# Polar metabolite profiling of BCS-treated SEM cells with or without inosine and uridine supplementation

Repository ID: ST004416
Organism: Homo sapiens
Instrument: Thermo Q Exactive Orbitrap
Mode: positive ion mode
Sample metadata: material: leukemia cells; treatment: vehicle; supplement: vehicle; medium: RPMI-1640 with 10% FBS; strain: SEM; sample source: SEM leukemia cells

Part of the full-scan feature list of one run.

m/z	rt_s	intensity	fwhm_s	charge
694.420	125	1.4e7	21	2
650.896	125	9.8e6	23	2
738.446	125	9.4e6	22	2
376.259	125	8.0e6	26	-
760.459	125	5.8e6	18	2
443.272	125	5.2e6	20	2
782.472	125	4.7e6	21	2
465.285	125	4.4e6	21	1
868.509	125	3.4e6	18	1
498.644	125	3.2e6	21	-
434.312	125	3.1e6	23	1
804.486	125	2.9e6	21	2
557.011	125	2.3e6	22	3
747.608	125	2.0e6	33	1
496.339	125	1.4e6	20	-
848.511	125	1.1e6	17	2
484.302	125	1.1e6	11	-
606.369	126	1.3e7	20	1
716.433	126	1.2e7	22	2
629.384	126	3.7e6	21	-
740.463	126	3.1e6	15	-
421.761	126	2.7e6	20	-
826.497	126	2.4e6	16	2
912.536	126	1.8e6	16	1
784.488	126	1.7e6	20	-
736.431	127	1.1e7	18	1
780.457	127	8.2e6	18	1
399.248	127	7.8e6	29	2
824.483	127	5.5e6	20	1
696.436	127	4.3e6	17	-
357.235	127	2.0e6	18	2
528.329	127	1.4e6	23	-
828.516	127	1.0e6	23	-
527.661	129	4.6e6	23	-
483.969	129	2.4e6	21	-
524.371	129	1.8e6	22	1
357.087	129	1.6e6	30	-
329.004	129	1.5e6	31	-
384.295	129	1.4e6	22	-
335.105	130	2.0e7	15	1
160.043	130	1.5e7	15	1
650.395	130	1.4e7	23	-
628.381	130	1.4e7	21	2
692.405	130	1.4e7	20	1
562.343	130	8.0e6	21	2
176.071	130	6.9e6	14	1
652.411	130	5.9e6	18	-
540.330	130	4.9e6	20	1
542.336	130	3.1e6	22	-
739.450	130	2.9e6	21	-
465.787	130	1.8e6	20	-
327.007	130	1.6e6	32	-
629.886	130	1.4e6	16	-
651.899	130	1.3e6	20	-
423.275	130	1.2e6	23	-
355.721	130	1.0e6	14	-
226.180	131	3.7e7	13	1
244.190	131	2.1e7	13	1
584.356	131	1.0e7	21	2
421.259	131	6.7e6	22	1
377.233	131	6.7e6	17	2
498.310	131	3.6e6	25	1
513.320	131	2.8e6	26	3
496.304	131	2.3e6	17	2
198.185	131	2.1e6	18	-
509.312	131	1.8e6	21	-
346.706	131	1.5e6	15	-
208.170	131	1.4e6	15	-
368.719	131	1.4e6	20	-
498.979	131	1.4e6	24	3
390.732	131	1.2e6	18	-
648.379	132	1.7e7	17	1
564.358	132	9.0e6	16	1
608.385	132	8.0e6	16	1
518.318	132	3.4e6	20	2
180.175	132	1.6e6	11	-
474.291	132	1.5e6	16	2
586.362	132	1.4e6	19	-
604.354	133	1.7e7	16	1
560.327	133	1.5e7	15	1
520.333	133	9.5e6	15	1
606.871	133	7.5e6	22	-
355.219	133	3.2e6	17	-
540.832	133	2.8e6	22	2
309.227	133	2.1e6	17	-
214.180	133	1.6e6	46	-
229.199	133	1.5e6	48	-
309.126	133	1.4e6	13	-
212.164	134	9.7e6	11	1
230.175	134	4.4e6	10	1
379.248	134	1.8e6	22	-
163.075	135	1.4e6	32	-
228.196	137	1.1e7	48	-
516.301	137	1.1e7	14	1
476.306	137	8.3e6	13	1
432.280	137	7.5e6	10	1
472.275	137	7.3e6	10	1
149.060	137	3.4e6	29	-
251.185	137	2.6e6	14	-
295.211	137	1.3e6	16	-
243.099	137	1.1e6	8	-
163.133	137	1.0e6	13	-
241.170	138	7.6e6	26	1
198.149	138	5.8e6	8	1
388.253	138	5.4e6	10	1
428.248	138	3.2e6	10	1
216.159	138	1.9e6	8	-
216.196	138	1.7e6	13	-
343.295	138	1.5e6	10	-
240.162	138	1.3e6	16	-
258.170	138	1.2e6	11	-
344.227	139	4.1e6	11	1
300.201	142	3.0e6	14	-
283.175	142	2.2e6	15	-
193.143	142	1.1e6	18	-
260.185	142	1.0e6	31	-
239.066	145	3.7e6	12	1
184.133	145	1.3e6	16	-
256.175	146	2.6e6	15	-
239.149	147	1.2e7	15	1
195.123	154	1.4e7	14	1
192.159	154	1.1e6	15	-
142.123	156	1.3e6	20	-
114.091	157	3.6e6	12	-
167.081	158	2.9e6	13	-
188.128	158	1.4e6	18	-
170.117	160	4.0e6	17	1
151.096	164	6.0e6	12	1
168.123	164	1.4e6	12	-
170.045	168	1.7e6	14	-
355.063	169	2.9e6	14	1
246.170	169	1.2e6	17	-
477.950	175	5.2e6	33	1
878.876	178	1.5e6	10	1
466.907	179	2.7e6	14	1
450.933	180	1.1e7	15	1
123.055	180	5.1e6	9	1
873.920	180	1.5e6	18	1
232.154	184	1.0e7	14	1
309.126	185	1.1e6	45	1
445.977	186	1.8e8	41	1
289.091	186	1.4e7	14	1
127.039	186	1.2e7	10	1
353.116	187	1.0e7	46	1
410.940	187	2.6e6	38	1
165.048	188	1.7e6	16	-
257.076	190	8.8e6	38	1
648.461	190	4.0e6	92	-
239.066	190	3.3e6	24	-
185.092	191	8.8e6	16	1
220.118	196	1.7e7	48	1
841.947	198	1.0e6	43	1
170.081	201	5.9e6	15	-
343.113	202	1.5e6	26	1
130.159	204	2.4e6	67	-
143.081	221	1.1e6	6	-
180.086	222	9.3e6	24	-
124.087	223	1.1e6	10	-
176.113	224	1.8e7	7	-
150.112	224	1.1e6	15	-
136.062	229	6.5e6	15	1
143.081	230	2.0e6	14	-
176.113	231	2.7e7	7	-
117.085	232	3.5e6	7	-
126.101	232	1.1e6	26	-
166.086	233	2.1e7	29	1
130.159	233	3.0e6	31	-
172.106	233	1.7e6	26	-
128.101	233	1.5e6	25	-
129.104	234	1.6e7	28	-
120.081	234	1.2e7	28	1
114.066	234	6.4e6	16	1
289.055	234	6.3e6	25	1
175.110	235	2.5e6	30	-
89.997	239	1.0e6	39	-
132.102	240	1.3e6	5	-
114.066	246	2.2e6	9	-
92.110	250	1.5e6	6	-
89.997	252	1.2e6	15	-
124.087	253	1.6e6	6	1
92.110	255	2.2e6	5	-
86.096	258	8.1e6	17	-
204.123	258	4.2e6	21	1
148.060	258	1.6e6	37	-
139.119	262	1.4e7	24	-
120.065	263	1.8e6	10	-
222.097	263	1.8e6	8	-
173.092	264	1.7e6	20	1
120.081	265	2.2e6	13	-
414.005	270	2.7e8	71	1
378.968	270	3.3e6	68	-
202.071	270	2.0e6	18	-
812.976	271	1.9e6	79	-
413.983	272	2.5e6	70	-
92.110	275	3.4e6	23	-
192.087	275	3.3e6	33	-
120.081	275	1.5e6	6	-
187.180	278	4.1e6	13	1
120.081	278	1.4e6	11	-
809.976	279	2.6e7	80	1
86.096	279	1.1e7	7	-
89.997	279	1.2e6	24	-
92.110	280	4.7e6	7	-
119.089	281	2.6e6	11	-
139.119	285	1.8e7	13	-
86.096	286	1.3e7	7	1
118.086	288	6.8e7	22	1
132.102	288	5.5e7	31	1
139.119	288	2.6e7	8	1
86.096	288	1.8e7	6	1
92.110	288	6.3e6	14	-
119.089	288	3.9e6	13	1
150.058	288	2.4e6	3	-
528.074	288	1.3e6	45	1
138.116	288	1.1e6	26	-
263.076	292	4.1e6	25	1
245.065	293	1.8e6	28	1
150.058	296	1.8e7	7	-
102.055	298	1.2e6	14	-
109.063	300	1.9e6	9	-
156.072	302	3.6e7	21	-
150.058	302	2.2e7	16	1
138.048	302	1.2e7	10	-
133.032	302	9.9e6	21	1
104.053	302	1.7e6	12	-
205.097	303	4.9e6	23	-
155.069	303	1.5e6	22	-
158.068	304	1.5e6	23	-
138.048	306	1.2e7	12	-
188.070	306	6.6e6	24	1
109.063	306	2.2e6	13	-
216.134	306	1.1e6	24	-
199.107	307	1.1e6	24	-
203.103	308	1.8e6	21	1
86.096	310	3.4e6	25	-
130.159	318	1.1e7	62	1
185.092	318	1.3e6	18	-
102.055	323	1.3e7	14	-
120.065	329	1.3e7	42	-
102.055	333	1.7e7	25	1
139.119	335	2.6e6	14	-
160.133	337	6.4e6	29	1
174.040	338	1.6e6	22	1
192.050	339	1.0e7	17	1
418.960	341	9.2e6	54	1
124.100	341	8.9e6	7	-
122.084	341	2.4e6	5	-
222.097	344	9.0e6	20	1
72.081	344	2.3e6	17	1
77.091	345	3.2e6	16	-
178.123	347	3.0e6	31	1
814.932	348	5.0e6	87	1
102.128	354	2.7e6	13	1
116.070	355	1.8e8	16	1
70.065	355	5.1e6	10	1
122.084	356	2.4e7	22	-
75.076	356	1.4e6	21	-
116.074	358	1.2e6	21	-
70.065	359	4.8e6	12	-
158.154	359	2.9e6	14	1
116.066	359	1.3e6	22	-
230.186	360	2.5e6	9	1
88.112	365	1.8e6	8	1
434.935	365	1.6e6	59	-
130.123	367	5.3e6	6	1
836.913	368	1.6e6	24	1
120.065	369	3.1e6	17	-
461.358	370	1.3e6	69	1
165.051	372	1.8e6	23	1
74.096	374	4.6e6	8	1
176.128	374	1.1e6	16	-
139.050	376	2.4e6	7	-
265.111	376	2.1e6	12	1
378.139	377	1.0e7	20	1
104.107	378	2.8e7	7	1
384.152	378	1.2e6	21	-
321.129	380	1.8e6	20	1
285.057	381	8.8e6	20	-
319.063	381	1.5e6	18	1
100.112	382	3.5e6	12	1
170.092	383	1.9e6	16	1
206.102	383	1.2e6	17	1
120.065	384	4.0e6	7	-
139.050	384	2.8e6	9	1
128.071	384	1.7e6	27	1
130.050	384	1.3e6	20	-
322.076	384	1.1e6	25	1
286.061	384	1.1e6	20	-
136.076	387	6.4e6	18	1
115.039	387	6.3e6	17	1
444.149	387	5.3e6	15	1
454.177	387	4.8e6	15	1
442.099	387	2.1e6	24	-
130.067	387	2.1e6	12	-
382.134	387	2.0e6	24	1
197.044	387	1.7e6	17	1
263.076	388	1.2e8	17	1
245.065	388	3.7e7	17	1
182.081	388	2.5e7	17	1
192.108	388	2.5e7	17	-
165.055	388	6.0e6	18	1
174.085	388	5.6e6	17	-
145.099	388	4.8e6	18	-
146.117	388	3.8e6	32	-
261.060	388	2.1e6	21	1
123.044	388	2.0e6	16	1
227.055	388	1.9e6	16	1
191.105	388	1.8e6	17	-
279.070	388	1.5e6	20	-
399.145	388	1.5e6	14	-
188.101	388	1.3e6	17	-
162.112	389	1.5e7	25	1
225.072	389	9.2e6	18	1
190.035	389	9.0e6	20	1
208.045	389	6.3e6	17	1
144.029	389	2.5e6	20	1
389.118	390	1.5e6	16	-
230.027	391	7.9e6	28	1
234.097	391	1.4e6	35	1
104.107	392	6.2e6	35	-
307.065	393	3.9e6	23	1
289.054	395	1.4e6	57	1
175.108	397	4.3e6	19	1
166.053	399	5.2e6	6	-
166.053	404	5.9e6	5	1
172.067	406	3.6e6	19	-
204.087	406	1.4e6	19	1
269.039	410	2.4e6	14	1
247.057	411	9.3e6	15	1
252.107	412	2.0e6	43	1
788.614	412	2.0e6	95	1
203.066	413	2.7e6	32	1
102.055	414	2.7e6	78	-
760.583	414	2.5e6	91	1
786.599	414	1.5e6	92	1
171.113	414	1.1e6	94	-
185.056	414	1.1e6	25	-
319.005	415	8.1e6	15	1
323.012	415	6.4e6	16	1
236.076	417	1.3e6	21	1
122.081	418	1.9e7	22	1
104.071	418	2.7e6	28	-
192.050	419	2.7e7	28	1
354.083	422	2.0e6	8	-
293.097	422	1.8e6	27	1
165.087	422	1.5e6	5	-
118.086	426	6.2e6	65	-
250.092	427	2.5e6	38	1
205.068	427	2.0e6	20	1
202.035	427	1.5e6	15	1
214.032	434	1.8e6	29	1
232.043	435	3.5e6	20	-
202.071	435	1.3e6	27	1
220.081	435	1.1e6	36	-
144.982	436	1.5e6	24	-
219.097	438	1.4e6	23	1
133.069	443	7.4e6	7	-
120.065	444	1.0e7	9	-
130.159	447	3.0e6	39	-
280.091	449	1.7e6	14	-
441.162	450	3.0e7	14	1
130.159	450	3.1e6	22	-
132.025	450	1.5e6	6	-
258.110	451	3.2e8	22	1
174.040	451	7.9e6	7	-
125.076	452	7.2e6	8	-
118.086	452	7.0e6	38	-
412.116	452	3.4e6	11	1
125.000	452	1.7e6	11	-
259.107	452	1.2e6	22	-
132.076	454	7.0e7	18	1
86.060	454	9.8e6	13	1
102.055	454	5.0e6	13	-
258.095	454	2.5e6	21	-
258.098	454	2.4e6	18	-
133.069	455	1.9e7	5	1
666.131	455	1.8e6	14	1
310.112	455	1.3e6	16	-
116.070	456	1.1e7	7	1
165.087	456	2.1e6	5	-
132.071	456	2.0e6	26	-
247.092	456	1.1e6	6	-
133.069	457	2.0e7	14	1
174.040	457	1.4e7	6	-
125.076	457	8.7e6	5	-
132.066	458	3.4e8	21	1
102.055	459	5.7e6	5	1
129.066	459	4.2e6	21	-
114.055	459	2.9e6	21	-
355.068	459	1.9e6	24	-
147.029	459	1.8e6	13	-
184.073	459	1.5e6	31	-
143.034	459	1.1e6	14	-
212.095	461	2.5e7	26	-
170.058	461	1.6e7	6	-
233.077	461	5.2e6	16	1
499.056	461	2.6e6	18	-
226.180	461	2.3e6	100	-
190.035	461	2.3e6	21	-
208.045	461	1.9e6	21	-
